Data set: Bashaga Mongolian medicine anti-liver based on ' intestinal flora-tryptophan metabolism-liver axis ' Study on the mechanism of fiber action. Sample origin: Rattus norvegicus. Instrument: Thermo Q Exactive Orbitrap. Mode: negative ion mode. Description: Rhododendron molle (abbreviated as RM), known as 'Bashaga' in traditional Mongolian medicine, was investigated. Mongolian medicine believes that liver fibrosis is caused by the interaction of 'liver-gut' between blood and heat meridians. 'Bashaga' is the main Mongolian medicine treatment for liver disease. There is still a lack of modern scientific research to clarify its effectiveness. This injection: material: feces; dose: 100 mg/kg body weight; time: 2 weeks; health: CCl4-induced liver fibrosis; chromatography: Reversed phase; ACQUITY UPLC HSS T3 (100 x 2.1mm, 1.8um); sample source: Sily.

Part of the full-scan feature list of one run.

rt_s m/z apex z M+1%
682 235.8432 3.4e4 - -
685 310.8414 7.9e4 - -
685 223.8403 5.8e4 - -
685 525.2879 5.4e4 - -
685 505.2987 5.1e4 - -
685 238.8351 4.9e4 - -
685 621.4719 3.7e4 - -
685 289.9019 3.7e4 - -
685 633.5314 2.9e4 - -
687 463.3427 3.4e5 - -
687 134.8954 2.1e5 - -
687 284.8409 1.5e5 - -
687 146.9205 1.5e5 - -
687 324.2540 1.4e5 - -
687 485.3241 1.1e5 - -
687 517.2618 1.1e5 - -
687 760.5176 9.4e4 - -
687 202.9054 8.2e4 - -
687 452.8957 6.0e4 - -
687 408.7904 5.8e4 - -
687 214.8586 4.6e4 - -
687 257.8460 4.2e4 - -
687 191.1068 4.0e4 - -
687 764.8995 3.9e4 - -
687 700.9069 3.9e4 - -
689 222.8401 2.6e5 - -
689 380.3166 2.3e5 1 27
689 443.3156 1.3e5 - -
689 519.2780 9.4e4 - -
689 299.9307 6.8e4 - -
689 435.9048 4.8e4 - -
689 429.3368 4.7e4 - -
689 314.8342 4.7e4 - -
689 332.9317 4.0e4 - -
689 419.2467 3.7e4 - -
689 266.9845 3.6e4 - -
689 199.8636 3.5e4 - -
691 368.3165 3.4e5 - -
691 314.8783 1.5e5 - -
691 269.2120 7.4e4 - -
691 569.8100 5.9e4 - -
691 199.9107 4.0e4 - -
691 359.1895 4.0e4 - -
691 478.8200 3.7e4 - -
693 198.8636 1.9e5 - -
693 202.8565 1.0e5 - -
693 323.8129 8.1e4 - -
695 201.8581 4.0e5 - -
695 371.8608 1.7e5 - -
695 253.7933 1.0e5 - -
695 244.8482 6.5e4 - -
695 366.9393 3.6e4 - -
695 356.9564 3.3e4 - -
697 236.8165 2.5e5 - -
697 235.8194 2.0e5 - -
697 499.3097 1.8e5 1 25
697 313.8359 1.6e5 - -
697 456.8384 1.6e5 - -
697 286.8834 1.2e5 - -
697 199.8501 1.2e5 - -
697 218.8241 1.1e5 - -
697 467.3135 8.8e4 - -
697 461.3271 8.5e4 - -
697 237.8167 7.6e4 - -
697 543.3344 5.4e4 - -
699 530.3093 4.1e5 - -
699 405.1734 3.8e5 1 25
699 150.8883 3.3e5 - -
699 399.1840 3.2e5 - -
699 118.8983 2.5e5 - -
699 138.8888 2.2e5 - -
699 481.2983 2.1e5 1 31
699 194.9050 1.8e5 - -
699 596.2867 1.8e5 - -
699 384.2362 1.7e5 - -
699 119.9456 1.7e5 - -
699 153.8674 1.6e5 - -
699 197.8071 1.5e5 - -
699 508.3273 1.5e5 - -
699 195.8100 1.4e5 - -
699 152.8854 1.3e5 - -
699 180.8407 1.1e5 - -
699 155.8644 9.3e4 - -
699 216.9439 9.2e4 - -
699 363.9870 8.5e4 - -
699 129.0122 8.5e4 - -
699 245.0023 8.4e4 - -
699 367.2459 8.2e4 - -
699 120.8953 7.9e4 - -
699 615.2442 7.7e4 - -
699 121.9427 7.3e4 - -
699 621.4721 7.1e4 - -
699 481.3328 7.1e4 - -
699 219.8716 6.2e4 - -
699 183.9158 5.3e4 - -
699 237.0609 5.1e4 - -
699 153.0043 3.0e4 - -
701 495.2781 4.0e5 1 34
701 528.2417 3.1e5 - -
701 146.9586 1.4e5 - -
701 589.4468 1.4e5 1 42
701 160.9344 8.1e4 - -
701 684.4671 7.8e4 - -
701 391.2158 3.3e4 - -
704 142.9277 3.8e5 - -
704 497.2944 3.5e5 1 26
704 428.3166 3.4e5 1 23
704 216.8797 2.9e5 - -
704 353.1636 2.7e5 - -
704 491.3123 2.0e5 - -
704 494.2575 1.7e5 1 35
704 374.1320 1.3e5 - -
704 218.8758 1.2e5 - -
704 405.2314 3.3e4 - -
706 102.9306 2.2e5 - -
706 204.9312 1.3e5 - -
706 115.8868 8.4e4 - -
706 374.8793 8.3e4 - -
706 747.3767 7.6e4 - -
706 106.0397 6.0e4 - -
706 580.2555 5.9e4 - -
706 220.8724 4.7e4 - -
708 163.9167 7.3e4 - -
708 232.8248 6.9e4 - -
708 268.7788 6.1e4 - -
708 459.8570 6.0e4 - -
708 145.9177 5.6e4 - -
708 563.5031 5.4e4 - -
710 482.3484 5.0e5 1 26
710 465.3579 4.0e5 1 24
710 394.3321 3.1e5 1 27
710 519.2778 2.6e5 - -
710 457.3280 2.0e5 - -
710 455.3294 1.6e5 - -
710 541.8158 7.2e4 - -
710 255.7906 5.6e4 - -
712 146.9264 9.1e4 - -
712 626.7926 5.7e4 - -
714 720.5154 1.8e5 - -
714 178.8427 1.7e5 - -
714 615.4946 1.6e5 1 35
714 455.3527 1.3e5 1 17
714 600.5201 1.3e5 - -
714 146.9711 9.7e4 - -
714 270.7783 7.5e4 - -
714 134.9206 6.3e4 - -
714 100.9245 5.2e4 - -
716 379.1789 3.2e5 - -
716 248.9214 2.4e5 - -
716 159.9180 2.3e5 - -
716 264.9442 2.3e5 - -
716 693.4530 2.1e5 1 55
716 539.3039 1.5e5 - -
716 163.9107 1.4e5 - -
716 259.9500 1.3e5 - -
716 180.8409 1.3e5 - -
716 202.9281 1.2e5 - -
716 176.8423 1.2e5 - -
716 523.3091 1.1e5 - -
716 221.8740 1.1e5 - -
716 180.9993 9.2e4 - -
716 130.9277 9.0e4 - -
716 483.2416 8.1e4 - -
716 231.9310 7.2e4 - -
716 491.2832 6.7e4 - -
716 167.9306 5.3e4 - -
719 160.0239 3.6e5 - -
719 133.9223 1.9e5 - -
719 545.2935 1.7e5 - -
719 573.4514 1.6e5 1 41
719 204.9311 1.3e5 - -
719 587.4992 1.2e5 - -
719 145.9255 1.1e5 - -
719 115.9531 1.1e5 - -
719 159.8856 9.4e4 - -
719 187.9410 9.2e4 - -
719 265.1479 8.8e4 - -
719 158.9380 8.6e4 - -
719 241.8985 8.5e4 - -
719 588.5029 8.1e4 - -
719 525.2876 6.3e4 - -
719 636.4469 6.0e4 - -
719 571.4356 5.9e4 - -
719 602.4458 5.9e4 - -
719 116.0340 5.2e4 - -
719 200.8854 5.1e4 - -
719 162.9388 4.7e4 - -
719 165.9153 3.3e4 - -
721 521.2572 4.0e5 1 33
721 137.0092 3.7e5 - -
721 121.0281 3.5e5 - -
721 356.0467 2.9e5 - -
721 115.9236 2.7e5 - -
721 439.3789 2.5e5 1 27
721 328.0518 2.4e5 - -
721 115.9154 2.3e5 - -
721 115.9228 2.3e5 - -
721 507.3141 1.8e5 1 45
721 216.9439 1.4e5 - -
721 592.4655 1.1e5 - -
721 653.5101 1.0e5 - -
721 367.9177 9.5e4 - -
721 452.8955 9.2e4 - -
721 400.1472 8.8e4 - -
721 463.1592 7.9e4 - -
721 184.9139 7.6e4 - -
721 654.4564 6.8e4 - -
721 339.1996 6.8e4 - -
721 764.9005 6.4e4 - -
721 300.0568 5.5e4 - -
721 537.8724 5.4e4 - -
721 275.9044 3.1e4 - -
723 525.3247 2.3e5 - -
723 134.8953 2.1e5 - -
723 457.3683 2.0e5 - -
723 177.9075 1.3e5 - -
723 228.9040 9.1e4 - -
725 745.5454 5.4e4 - -
727 161.8834 4.1e4 - -
729 475.3422 1.7e5 - -
729 593.4781 1.4e5 - -
729 551.3590 9.7e4 - -
729 559.2722 9.1e4 - -
729 762.5346 7.0e4 - -
729 656.4725 6.6e4 - -
729 527.3340 6.4e4 - -
729 266.9843 3.9e4 - -
729 716.5041 3.6e4 - -
731 517.0566 1.1e5 - -
731 369.1732 6.2e4 - -
731 227.8298 3.4e4 - -
734 509.2934 8.0e4 - -
734 394.1507 7.4e4 - -
734 594.9668 3.2e4 - -
734 314.8346 3.1e4 - -
736 519.2407 1.5e5 - -
736 596.2865 1.3e5 1 32
736 118.9255 7.9e4 - -
736 407.1891 7.2e4 - -
736 681.2629 3.2e4 - -
736 404.9245 3.1e4 - -
738 557.3143 1.2e5 1 40
740 906.8504 9.9e4 - -
740 902.8568 6.0e4 - -
740 174.0010 3.0e4 - -
742 383.1894 5.7e4 - -
742 223.8717 4.5e4 - -
742 910.8454 3.6e4 - -
744 451.3788 3.2e5 1 38
744 497.2573 2.8e5 1 32
744 425.3632 2.4e5 1 32
744 904.8532 9.3e4 - -
744 551.3037 9.2e4 - -
744 525.2875 8.1e4 - -
744 908.8470 7.1e4 - -
744 149.9906 6.7e4 - -
744 136.0252 4.4e4 - -
744 180.8893 4.0e4 - -
744 258.9429 3.6e4 - -
746 479.2833 2.2e5 1 34
746 600.5203 1.5e5 1 51
746 521.2573 1.3e5 1 31
746 614.9518 9.3e4 - -
746 603.4946 8.2e4 - -
746 748.5197 5.5e4 1 64
746 147.0187 3.6e4 - -
746 892.8542 3.4e4 - -
746 275.9043 3.1e4 - -
749 341.2693 1.4e5 - -
749 507.4413 4.4e4 - -
749 136.9689 4.2e4 - -
749 731.5298 3.6e4 - -
749 676.4388 2.8e4 - -
753 558.9236 1.7e5 - -
753 368.9368 9.1e4 - -
753 243.9118 8.9e4 - -
753 200.9538 7.0e4 - -
753 305.9260 5.7e4 - -
753 575.4675 4.3e4 - -
753 224.8028 4.0e4 - -
753 123.9008 4.0e4 - -
753 487.8733 3.9e4 - -
753 155.0352 3.6e4 - -
755 532.9249 4.7e5 1 10
755 366.9395 2.8e5 - -
755 560.9206 6.0e4 - -
755 362.7140 5.4e4 - -
755 190.9372 5.0e4 - -
755 137.9740 4.6e4 - -
757 718.5005 6.9e4 - -
757 169.9985 4.8e4 - -
757 730.8125 4.1e4 - -
757 195.0300 3.0e4 - -
759 121.9982 1.2e5 - -
759 505.2625 1.2e5 1 35
759 560.8579 8.2e4 - -
759 533.2574 4.8e4 - -
759 343.9203 4.7e4 - -
759 151.9975 4.2e4 - -
759 610.3016 3.5e4 - -
759 170.0179 3.4e4 - -
759 743.8104 2.8e4 - -
762 382.2206 1.9e5 - -
762 479.1542 1.4e5 - -
762 395.1891 1.4e5 - -
762 199.0253 1.4e5 - -
762 439.3213 1.3e5 - -
762 397.1683 1.3e5 - -
762 535.0491 1.1e5 - -
762 203.0202 1.1e5 - -
762 136.9731 9.8e4 - -
762 552.1753 8.6e4 - -
762 194.0100 6.4e4 - -
762 365.2305 5.8e4 - -
762 109.9982 5.7e4 - -
762 178.0248 5.1e4 - -
762 236.9787 4.9e4 - -
762 143.9209 4.1e4 - -
764 526.3284 8.5e4 - -
766 249.9197 7.6e4 - -
766 680.3529 3.6e4 - -
768 218.9054 1.5e5 - -
768 198.9034 8.8e4 - -
768 727.0555 4.4e4 - -
770 182.9183 3.8e5 - -
770 226.9086 3.1e5 - -
770 356.0467 2.5e5 - -
770 115.9150 1.9e5 - -
770 328.0519 1.9e5 - -
770 184.9138 1.8e5 - -
770 580.9888 1.6e5 - -
770 573.4836 1.3e5 - -
770 221.0812 1.2e5 - -
770 228.9039 1.2e5 - -
770 188.9030 9.9e4 - -
770 363.9869 6.4e4 - -
770 165.9154 6.0e4 - -
772 130.9277 8.0e4 - -
